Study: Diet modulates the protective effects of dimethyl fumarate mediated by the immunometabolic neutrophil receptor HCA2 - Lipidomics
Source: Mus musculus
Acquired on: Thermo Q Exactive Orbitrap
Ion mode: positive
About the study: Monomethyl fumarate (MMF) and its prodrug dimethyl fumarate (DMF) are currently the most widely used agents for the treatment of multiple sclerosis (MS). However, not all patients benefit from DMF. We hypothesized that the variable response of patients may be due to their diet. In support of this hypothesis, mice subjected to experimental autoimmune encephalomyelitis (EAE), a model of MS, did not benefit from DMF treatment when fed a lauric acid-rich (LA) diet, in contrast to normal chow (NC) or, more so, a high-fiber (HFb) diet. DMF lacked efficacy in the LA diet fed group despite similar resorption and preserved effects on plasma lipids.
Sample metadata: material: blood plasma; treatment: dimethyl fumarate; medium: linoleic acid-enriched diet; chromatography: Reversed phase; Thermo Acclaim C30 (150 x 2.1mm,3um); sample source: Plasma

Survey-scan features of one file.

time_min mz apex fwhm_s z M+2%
8.23 623.502 1.5e7 13 1 -
8.29 744.553 9.2e7 13 1 12
8.29 1194.816 3.7e7 13 1 35
8.34 828.548 8.3e7 24 1 -
8.39 1562.111 3.6e7 13 1 -
8.39 770.568 3.0e7 28 1 12
8.39 1588.126 2.4e7 24 1 -
8.39 1634.109 2.3e7 21 1 76
8.44 806.568 4.6e9 14 1 16
8.44 703.573 1.8e9 14 1 10
8.44 1612.127 3.9e8 14 1 61
8.44 1509.133 2.0e8 14 1 49
8.44 1406.138 4.1e7 14 1 44
8.44 725.554 2.6e7 24 1 12
8.44 1531.114 1.5e7 14 1 58
8.51 1638.142 1.4e8 15 1 55
8.51 1535.152 3.8e7 15 1 47
8.51 776.577 2.6e7 18 1 -
8.57 832.582 1.3e9 18 1 16
8.57 706.536 4.9e8 19 1 10
8.57 1512.095 4.2e7 21 1 -
8.57 1664.159 3.0e7 15 1 57
8.57 854.564 2.9e7 19 1 -
8.63 738.645 2.8e8 15 1 11
8.63 1538.109 5.7e7 18 1 -
8.63 599.502 1.8e7 15 1 -
8.69 1464.096 1.5e8 10 1 43
8.69 754.533 7.6e7 14 1 -
8.69 1488.093 1.5e7 18 1 -
8.75 732.553 2.8e9 18 1 11
8.75 729.590 4.4e7 18 1 14
8.75 1490.110 4.2e7 14 1 42
8.75 1536.091 1.8e7 11 1 -
8.81 1514.112 2.7e8 14 1 -
8.81 804.549 4.0e7 18 1 -
8.81 764.521 3.6e7 18 1 13
8.81 782.508 2.8e7 15 1 -
8.81 2346.689 1.9e7 15 1 -
8.88 782.568 6.2e9 18 1 -
8.88 1564.128 7.0e8 15 1 51
8.88 786.578 2.7e7 26 1 -
8.88 1524.119 1.6e7 15 - -
8.88 1548.088 1.4e7 15 1 28
8.93 808.582 2.5e9 14 1 15
8.93 1590.143 3.4e8 11 1 54
8.93 1616.158 9.3e7 14 1 53
8.93 570.546 3.8e7 14 1 -
8.93 830.565 2.1e7 14 1 -
9.00 1540.128 2.7e8 26 1 -
9.00 805.620 1.9e7 18 1 -
9.05 2274.692 5.2e7 11 - -
9.05 758.512 3.9e7 30 1 18
9.11 758.569 8.2e9 23 1 12
9.11 1516.130 2.4e9 15 1 46
9.11 705.588 1.7e7 19 - -
9.11 1516.931 1.4e7 15 - -
9.18 1542.144 1.4e9 16 1 46
9.18 1538.109 2.4e7 19 1 -
9.18 1543.590 1.5e7 16 1 -
9.24 784.583 4.1e9 20 1 14
9.24 1568.159 4.5e8 16 1 44
9.24 780.550 6.6e7 29 1 -
9.24 1498.083 3.5e7 12 1 47
9.24 1956.918 1.5e7 23 1 -
9.31 806.566 9.2e7 23 1 -
9.31 740.522 7.3e7 15 1 -
9.31 1524.099 5.0e7 15 1 47
9.31 832.583 4.1e7 19 1 -
9.31 770.568 3.5e7 15 1 -
9.31 599.502 3.1e7 15 - -
9.38 766.537 6.4e7 15 1 13
9.38 577.518 4.3e7 15 1 -
9.38 820.583 3.7e7 15 1 -
9.38 625.518 2.6e7 15 1 -
9.38 1550.114 2.2e7 15 1 64
9.38 854.573 1.4e7 11 - -
9.43 796.583 4.4e7 18 1 15
9.43 842.625 2.8e7 10 1 20
9.43 720.554 1.8e7 10 1 -
9.43 717.591 1.5e7 14 1 -
9.49 1511.174 5.6e7 10 1 47
9.49 775.595 2.4e7 10 1 10
9.55 808.584 2.3e9 18 1 -
9.55 753.613 1.5e9 14 1 12
9.55 1537.190 1.5e8 18 1 44
9.55 1561.190 1.4e8 14 1 51
9.55 792.589 1.1e8 18 1 13
9.55 1616.160 1.0e8 18 1 -
9.55 752.607 9.2e7 14 - -
9.55 1506.218 4.5e7 14 1 -
9.55 830.565 2.6e7 18 1 -
9.55 716.522 2.5e7 14 1 -
9.55 575.502 1.6e7 14 1 -
9.61 1592.161 2.9e8 15 1 71
9.61 1568.161 2.5e8 18 1 44
9.61 1671.138 5.4e7 18 1 58
9.61 818.603 5.3e7 18 1 13
9.61 1642.176 4.4e7 18 1 102
9.61 1695.139 4.0e7 12 1 79
9.61 1640.166 1.8e7 15 1 -
9.61 1587.206 1.6e7 18 1 56
9.61 1554.146 1.4e7 18 1 -
9.68 834.599 6.9e8 18 1 16
9.68 627.534 3.1e8 15 1 10
9.68 746.569 1.8e8 18 1 11
9.68 904.590 1.4e8 15 1 17
9.68 887.563 4.9e7 15 1 17
9.68 1530.146 2.5e7 18 1 42
9.68 1774.119 1.7e7 15 1 51
9.68 1791.146 1.6e7 15 1 64
9.74 810.598 1.2e9 26 1 14
9.74 766.574 7.2e7 15 1 -
9.74 748.527 2.0e7 15 1 -
9.74 1556.161 1.9e7 18 1 37
9.74 742.538 1.6e7 18 1 12
9.80 692.558 4.4e7 18 1 9
9.85 796.584 1.0e8 17 1 -
9.85 807.636 3.1e7 17 1 14
9.85 822.599 1.9e7 20 1 -
9.92 603.535 3.0e7 14 1 10
9.98 663.454 7.1e8 16 1 11
9.98 1342.928 2.2e8 10 1 45
9.98 607.391 1.2e8 16 1 10
9.98 680.480 1.1e8 16 1 11
9.98 832.582 6.0e7 23 1 -
9.98 685.435 4.8e7 10 1 -
9.98 551.328 3.8e7 13 1 -
9.98 718.575 3.8e7 31 1 10
9.98 1348.885 2.6e7 10 - -
9.98 495.266 2.1e7 13 1 -
9.98 1197.880 1.9e7 10 - -
10.03 766.539 3.0e7 13 1 -
10.03 708.511 2.1e7 13 1 -
10.08 768.591 6.5e8 17 1 13
10.08 790.571 5.0e7 12 1 -
10.08 742.574 3.1e7 12 1 -
10.08 794.569 2.4e7 12 1 -
10.13 794.605 3.9e8 17 1 13
10.13 772.585 3.4e8 14 1 12
10.13 798.599 5.4e7 17 1 15
10.13 816.587 2.2e7 17 1 -
10.19 1578.184 4.4e7 14 1 54
10.19 1552.168 4.1e7 14 1 49
10.19 1556.163 3.2e7 14 1 45
10.19 1590.141 2.2e7 14 1 74
10.26 784.585 2.7e9 15 1 -
10.26 1568.162 1.9e8 15 1 51
10.26 724.527 1.6e7 15 1 -
10.32 1618.176 1.5e8 16 1 67
10.32 1644.192 8.7e7 16 1 57
10.32 860.615 6.4e7 16 1 19
10.32 856.581 5.2e7 16 1 17
10.38 834.600 2.9e9 19 1 17
10.38 734.569 7.1e8 12 1 11
10.38 731.606 2.2e8 15 1 11
10.38 744.590 1.0e8 15 1 13
10.38 1518.141 1.9e7 15 1 -
10.45 1594.177 1.7e8 27 1 58
10.45 1494.146 1.0e8 12 1 44
10.45 1544.159 6.1e7 16 1 -
10.45 757.622 2.5e7 16 1 -
10.45 629.550 1.8e7 12 1 -
10.51 782.566 6.0e7 30 1 -
10.51 1542.143 2.1e7 27 1 -
10.58 760.586 8.3e9 23 1 12
10.58 1520.163 1.4e9 15 1 46
10.58 2279.738 3.1e7 15 1 106
10.58 2280.241 1.9e7 15 2 -
10.58 2282.748 1.8e7 15 - -
10.65 1546.178 4.3e8 19 1 51
10.65 2306.755 1.9e7 19 1 -
10.70 1574.198 4.4e7 18 1 -
10.70 786.524 1.6e7 25 - -
10.76 684.204 2.2e7 10 1 44
10.76 783.638 1.6e7 13 1 -
10.83 1570.178 2.9e8 13 1 -
10.83 1596.193 2.3e8 26 1 -
10.83 836.615 1.3e8 23 1 16
10.83 794.605 3.3e7 16 1 -
10.87 810.601 5.7e9 20 1 15
10.87 1620.194 5.4e8 16 1 58
10.87 1646.208 1.8e7 16 1 47
10.92 832.581 7.4e7 19 1 -
10.92 1642.175 2.4e7 12 1 94
10.92 770.607 1.9e7 15 1 -
10.92 820.619 1.7e7 19 1 -
10.97 1618.175 1.4e7 15 1 -
11.03 813.613 2.5e8 27 1 5
11.03 1699.167 1.4e7 19 - -
11.08 1598.202 1.7e8 30 1 27
11.08 629.550 7.7e7 14 1 -
11.08 1675.171 6.2e7 15 1 55
11.08 906.607 3.4e7 14 1 -
11.14 786.601 8.7e9 20 1 14
11.14 1572.195 1.5e9 18 1 51
11.14 2357.789 2.3e7 15 - -
11.14 2360.793 1.8e7 18 - -
11.14 2358.287 1.6e7 15 2 -
11.14 1599.652 1.5e7 15 1 -
11.32 1554.147 7.7e7 13 1 49
11.32 1594.176 4.5e7 28 1 -
11.37 768.555 1.2e8 13 1 13
11.37 798.599 3.9e7 17 1 -
11.37 627.535 3.9e7 13 1 -
11.43 605.550 2.2e7 14 1 9
11.49 808.582 1.1e8 32 1 -
11.49 809.652 7.7e7 17 1 14
11.55 718.575 1.8e7 18 1 -
11.55 824.614 1.5e7 21 1 -
11.61 796.621 1.0e8 14 1 12
11.61 822.636 4.3e7 18 1 -
11.61 770.607 3.7e7 18 1 -
11.61 1644.191 1.4e7 14 1 -
11.67 744.554 7.0e7 18 1 12
11.67 1672.222 6.5e7 15 1 57
11.67 858.597 5.5e7 21 1 -
11.67 862.631 5.2e7 14 1 18
11.67 1622.208 4.0e7 14 1 -
11.67 603.534 3.7e7 14 1 -
11.67 744.590 2.3e7 18 1 -
11.67 1580.161 2.1e7 18 1 51
11.72 812.617 2.9e9 24 1 15
11.72 836.616 1.9e9 18 1 17
11.72 774.601 2.4e8 18 1 13
11.72 1648.224 1.6e8 18 1 57
11.72 1624.225 1.5e8 18 1 56
11.72 1598.209 3.8e7 21 1 50
11.72 820.621 3.6e7 18 1 -
11.72 1556.163 2.3e7 15 1 48
11.72 1670.207 1.9e7 22 1 -
11.72 1586.211 1.9e7 18 1 54
11.72 1610.213 1.4e7 22 1 64
11.85 1646.206 2.8e7 30 1 -
11.85 776.559 1.8e7 15 1 -
11.91 720.591 1.3e8 19 1 11
11.91 794.606 1.4e7 33 1 -
12.01 746.607 2.7e8 22 1 12
12.06 824.615 3.6e7 18 1 -
12.06 902.586 1.5e7 26 1 14
12.11 768.589 2.8e7 26 1 -
12.22 772.622 4.4e7 26 1 10
12.22 589.481 1.9e7 14 1 -
12.22 631.567 1.7e7 14 1 -
12.28 822.637 1.8e7 17 1 -
12.34 860.613 2.9e7 14 1 -
12.34 818.603 2.6e7 14 1 -
12.34 822.598 2.3e7 14 1 -
12.39 838.631 2.5e8 17 1 16
12.39 796.623 1.8e8 17 1 14
12.39 800.618 1.7e8 17 1 14
12.45 1650.239 2.3e7 14 1 54
12.45 752.559 1.9e7 14 1 11
12.45 812.537 1.6e7 18 1 12
12.45 1612.229 1.4e7 14 1 51
12.51 812.617 2.3e9 18 1 14
12.51 834.597 1.5e8 25 1 -
12.51 1624.225 1.4e8 15 1 52
12.51 1482.905 8.2e7 18 1 35
12.51 758.222 7.2e7 19 1 61
12.51 1499.932 4.0e7 18 1 38
12.51 1646.207 2.9e7 18 1 64
12.51 1504.886 1.7e7 18 1 35
12.57 600.520 2.8e7 19 1 8
12.64 785.654 2.2e8 14 1 13
12.64 807.635 3.0e7 14 1 -
12.70 762.601 3.5e8 14 1 12
12.70 772.622 3.5e7 18 1 13
12.70 784.584 1.9e7 14 1 -
12.74 815.633 1.4e8 17 1 6
12.74 759.638 8.1e7 14 1 12
12.74 1600.213 6.5e7 30 1 -
12.74 1550.208 3.7e7 14 1 47
12.74 1456.888 3.6e7 14 1 35
12.74 1473.916 1.4e7 14 1 41
12.87 788.617 7.1e9 21 1 13
12.87 1576.226 8.9e8 18 1 51
12.93 2385.817 1.6e7 18 2 -
12.99 811.667 2.5e8 20 1 15
13.04 1598.206 8.2e7 31 1 -
13.04 1598.709 2.0e7 24 1 27
13.04 1204.403 1.6e7 17 2 -
13.10 810.597 1.4e8 44 1 -
13.14 878.586 1.5e7 27 1 14
13.21 1624.221 1.6e7 17 1 62
13.26 814.632 5.6e8 20 1 14
13.26 822.635 1.5e7 20 1 -
13.33 836.613 1.1e8 20 1 -
13.33 785.655 5.8e7 20 1 13
13.38 610.540 2.4e7 13 1 9
13.38 798.638 1.7e7 19 1 13
13.87 799.671 6.7e7 16 1 15
13.87 821.651 1.7e7 19 1 14
13.92 1470.907 2.2e7 16 1 37
14.03 667.528 2.1e7 16 1 11
14.25 802.634 5.0e7 20 1 14
14.25 840.649 4.0e7 20 1 16
14.33 832.242 2.3e7 14 1 69
14.46 548.504 3.1e8 12 1 8
14.46 475.414 6.9e7 12 1 6
14.46 553.458 4.5e7 12 1 8
14.46 419.352 3.2e7 12 1 5
14.58 617.511 8.7e7 13 1 9
14.58 799.668 3.8e7 18 1 13
14.58 577.518 3.5e7 13 1 9
14.58 612.556 1.9e7 13 1 9
14.63 643.526 6.0e7 12 1 10
14.63 603.534 3.3e7 15 1 9
14.63 638.570 2.2e7 15 1 9
14.67 633.505 1.7e8 12 1 10
14.67 1254.042 3.5e7 12 1 -
14.67 411.346 3.3e7 12 1 -
14.67 774.636 3.2e7 26 1 13
14.67 439.377 2.7e7 12 1 -
14.67 850.666 2.0e7 22 1 14
14.67 649.479 1.5e7 12 1 -
14.67 1239.062 1.4e7 12 1 -
14.72 628.551 3.1e8 15 1 9
14.72 1244.022 1.3e8 9 1 35
14.78 824.650 4.2e7 17 1 18
14.83 813.684 2.4e9 18 1 15
14.83 835.664 2.6e8 24 1 15
14.83 1626.360 1.5e8 14 1 57
14.83 1648.340 1.1e8 14 1 58
14.83 1649.845 1.8e7 14 - -
14.83 1242.003 1.5e7 14 2 -
14.89 1484.918 4.4e7 14 1 37
14.89 1501.944 2.0e7 14 1 37
15.02 816.647 1.7e8 31 1 15
15.02 790.632 6.7e7 17 1 12
15.02 838.628 2.6e7 27 1 -
15.11 787.670 3.3e8 20 1 14
15.11 809.651 8.2e7 16 1 13
15.24 792.671 5.1e7 17 1 15
15.24 810.682 3.6e7 13 1 17
15.24 630.619 2.6e7 17 1 12
15.28 832.663 7.5e7 13 1 16
15.44 806.649 4.4e7 14 1 14
15.44 766.657 2.4e7 14 1 14
15.44 784.668 1.8e7 14 1 14
15.58 815.699 4.8e7 16 1 12
15.58 837.681 1.4e7 15 1 15
15.65 647.460 1.9e7 13 1 11
16.05 801.686 1.9e8 16 1 14
16.05 823.666 6.2e7 16 1 14
16.27 820.662 2.5e7 10 1 15
16.27 780.669 1.8e7 13 1 13
16.27 798.680 1.5e7 13 1 12
16.35 656.581 1.3e9 10 1 11
16.35 1300.084 4.2e8 13 1 40
16.35 439.377 3.4e8 10 1 5
16.35 661.535 2.8e8 19 1 11
16.35 1295.129 1.3e8 10 1 41
16.35 677.509 2.3e7 19 1 13
16.39 467.408 4.8e7 10 1 5
16.39 411.345 1.6e7 13 1 -
16.48 1326.100 1.6e7 13 1 40
16.48 802.666 1.6e7 16 1 13
16.54 630.618 4.0e7 14 1 11
16.54 682.597 2.8e7 16 1 -
16.54 1309.159 2.5e7 11 1 42
16.54 648.629 1.9e7 14 1 10
16.57 670.610 4.0e7 11 1 11
16.57 687.552 2.5e7 14 1 11
16.67 713.569 2.3e7 16 1 12
16.73 708.614 1.8e7 13 1 14
16.77 815.701 4.4e8 16 1 15
16.77 837.681 1.3e8 16 1 15
16.77 905.669 1.5e7 16 1 17
16.93 794.688 2.8e7 13 1 15
16.93 812.699 2.3e7 13 1 15
16.97 834.679 4.4e7 13 1 16
17.41 658.612 1.8e7 11 1 10
17.58 829.715 1.4e7 17 1 17
17.61 684.612 1.8e9 13 1 12
17.61 467.408 5.5e8 13 1 6
17.61 1356.146 4.5e8 13 1 43
17.61 689.566 2.9e8 15 1 12
17.61 1351.191 2.2e8 13 1 42
17.61 439.377 1.8e8 13 1 5
17.61 705.540 1.9e7 15 1 13
17.70 710.627 2.6e8 11 1 13
17.70 1382.161 8.5e7 11 1 44
17.70 493.424 4.8e7 11 1 -
17.70 495.440 4.5e7 11 1 7
17.70 521.455 3.4e7 11 1 -
17.70 1377.206 2.6e7 11 1 46
17.70 411.346 1.4e7 10 1 4
17.75 715.583 6.3e7 13 1 12
17.79 1408.178 2.7e7 12 1 48
17.83 736.645 1.8e8 12 1 14
17.83 519.440 4.8e7 12 1 -
17.87 741.599 1.1e8 12 1 13
17.87 1460.211 1.7e7 10 1 50
18.00 672.627 4.8e7 12 1 11
18.00 632.634 3.8e7 10 1 11
18.00 650.645 1.8e7 10 1 12
18.41 817.610 6.0e7 10 1 18
18.41 812.655 4.0e7 10 1 18
18.41 795.629 3.0e7 10 1 19
18.68 712.644 1.8e9 10 1 13
